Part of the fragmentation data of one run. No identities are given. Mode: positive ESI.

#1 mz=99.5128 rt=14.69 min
mz <- c(98.0099, 97.9781, 97.0103, 96.0104, 92.9470, 91.0092, 89.0037, 88.0041, 87.0028, 78.9998)
intensity <- c(8, 2, 100, 8, 4, 2, 5, 46, 7, 2)

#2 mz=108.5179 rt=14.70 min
mz <- c(106.0146, 105.0158, 98.0140, 97.0098, 96.0097, 95.0120, 89.8783, 88.0059, 87.0050, 86.0099)
intensity <- c(6, 16, 53, 15, 100, 6, 4, 4, 71, 11)

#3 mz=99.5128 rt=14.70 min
mz <- c(98.0086, 97.0098, 96.0082, 90.0810, 89.9492, 88.0953, 88.0048, 87.0043, 79.0009)
intensity <- c(11, 100, 34, 3, 2, 2, 33, 23, 3)

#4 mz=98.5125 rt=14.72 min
mz <- c(97.0102, 96.9316, 96.0328, 96.0096, 95.0342, 90.9475, 88.0054, 87.0753, 87.0038, 79.0211)
intensity <- c(72, 7, 6, 100, 7, 14, 20, 8, 91, 11)

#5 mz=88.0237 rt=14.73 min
mz <- c(86.0056, 78.0033, 74.9397)
intensity <- c(100, 29, 24)

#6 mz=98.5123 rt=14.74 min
mz <- c(97.0102, 96.0100, 95.0248, 88.0243, 88.0049, 87.0044, 86.0079, 82.0657, 78.9977, 78.0003)
intensity <- c(26, 100, 4, 6, 9, 89, 4, 5, 7, 8)

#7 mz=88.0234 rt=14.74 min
mz <- c(86.0048, 84.0039, 78.0002, 77.0022)
intensity <- c(100, 38, 26, 64)

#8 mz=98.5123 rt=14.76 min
mz <- c(97.0086, 96.0098, 95.0110, 91.9674, 90.9481, 88.0011, 87.0047, 86.0057, 77.9949, 77.0022)
intensity <- c(11, 100, 2, 2, 6, 2, 82, 13, 3, 2)

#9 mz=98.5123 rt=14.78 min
mz <- c(97.0106, 96.0091, 95.0113, 92.8886, 90.9470, 88.0236, 87.0787, 87.0048, 86.0074, 77.9993)
intensity <- c(9, 100, 7, 1, 5, 2, 2, 77, 7, 5)

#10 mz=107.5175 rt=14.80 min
mz <- c(104.0178, 97.0075, 96.0098, 95.0118, 93.0917, 93.0208, 88.0253, 87.0046, 86.0071, 83.9525)
intensity <- c(22, 13, 13, 70, 12, 34, 6, 40, 100, 6)

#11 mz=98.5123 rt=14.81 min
mz <- c(97.0108, 96.0099, 95.0113, 90.9486, 90.0063, 88.9470, 88.0048, 87.0045, 86.0049, 77.9999)
intensity <- c(4, 100, 5, 7, 3, 2, 3, 84, 3, 6)

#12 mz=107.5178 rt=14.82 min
mz <- c(100.9933, 99.0138, 97.9521, 95.0131, 88.9507, 87.0060, 86.0060, 85.9874, 85.0068)
intensity <- c(10, 14, 9, 45, 7, 51, 100, 13, 11)

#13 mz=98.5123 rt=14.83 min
mz <- c(97.0085, 96.0096, 95.0120, 90.9461, 88.9523, 88.0237, 88.0071, 87.0047, 86.0061, 77.9991)
intensity <- c(3, 84, 8, 6, 2, 2, 2, 100, 7, 4)

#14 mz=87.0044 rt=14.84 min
mz <- c(87.0037, 78.7639)
intensity <- c(100, 21)

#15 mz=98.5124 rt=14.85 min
mz <- c(97.0118, 96.0097, 95.0119, 90.9470, 90.0068, 88.0067, 87.0043, 86.0082, 77.9975)
intensity <- c(5, 100, 12, 4, 2, 3, 93, 1, 5)

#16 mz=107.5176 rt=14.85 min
mz <- c(98.0125, 97.9601, 97.0087, 96.0096, 95.0102, 93.0126, 92.0204, 87.0032, 86.0081, 77.9979)
intensity <- c(33, 9, 8, 21, 35, 8, 10, 9, 100, 24)

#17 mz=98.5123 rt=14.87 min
mz <- c(97.0098, 96.0098, 95.0120, 90.9485, 90.1220, 88.0050, 87.0048, 86.0068, 77.9993)
intensity <- c(4, 94, 6, 10, 1, 4, 100, 10, 3)

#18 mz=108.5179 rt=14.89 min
mz <- c(105.0153, 99.9508, 97.9535, 96.0102, 95.0118, 87.0943, 87.0042, 86.0073, 82.9973, 77.9988)
intensity <- c(12, 2, 4, 66, 17, 2, 100, 24, 2, 12)

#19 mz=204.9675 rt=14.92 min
mz <- c(204.9680, 201.1003, 197.9712, 186.9541, 181.9463, 176.9585, 163.9394, 128.9498, 127.9677, 114.9732)
intensity <- c(100, 17, 15, 46, 43, 14, 19, 26, 17, 42)

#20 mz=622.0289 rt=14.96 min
mz <- c(622.0272, 540.0120, 329.9581, 289.9431, 288.9270, 287.9444, 267.9381, 248.9188, 245.9376, 243.9425)
intensity <- c(100, 4, 7, 7, 5, 11, 4, 6, 5, 6)

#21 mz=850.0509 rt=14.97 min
mz <- c(850.0450, 809.0040, 808.0059, 807.9268, 675.9791, 675.9282, 563.9702, 451.9542, 359.9446, 175.9887)
intensity <- c(57, 16, 100, 11, 18, 11, 12, 24, 15, 10)

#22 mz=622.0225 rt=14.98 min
mz <- c(622.0302, 413.9791, 353.9695, 331.9567, 311.9408, 291.9305, 289.9471, 285.9539, 274.9371, 247.9313)
intensity <- c(100, 7, 8, 6, 4, 7, 10, 8, 6, 12)

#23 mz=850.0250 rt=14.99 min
mz <- c(809.0156, 808.0046, 786.1269, 693.9875, 675.9771, 655.9828, 622.8594, 563.9637, 543.9650, 541.6193)
intensity <- c(25, 100, 18, 16, 44, 20, 19, 22, 17, 16)

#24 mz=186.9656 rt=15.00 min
mz <- c(181.9510, 163.9410, 145.9319, 141.9554, 136.9526, 128.9480, 119.9740, 118.9443, 117.9804, 114.9714)
intensity <- c(100, 73, 27, 14, 25, 27, 15, 36, 16, 30)

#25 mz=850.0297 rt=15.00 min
mz <- c(808.9944, 808.0065, 695.5052, 675.9902, 655.9649, 583.9843, 563.9634, 431.9541, 302.9271, 299.9328)
intensity <- c(14, 100, 12, 28, 14, 12, 13, 19, 11, 16)

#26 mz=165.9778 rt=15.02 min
mz <- c(153.9748, 148.9527, 143.9964, 136.9549, 126.9711, 121.1075, 105.9345, 102.9696, 84.9609, 74.9434)
intensity <- c(8, 7, 5, 10, 6, 11, 17, 18, 100, 14)

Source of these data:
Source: Mus musculus
MS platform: maXis
Preparation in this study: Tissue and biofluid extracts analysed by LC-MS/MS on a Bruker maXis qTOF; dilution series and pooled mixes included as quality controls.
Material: small intestine
Dataset: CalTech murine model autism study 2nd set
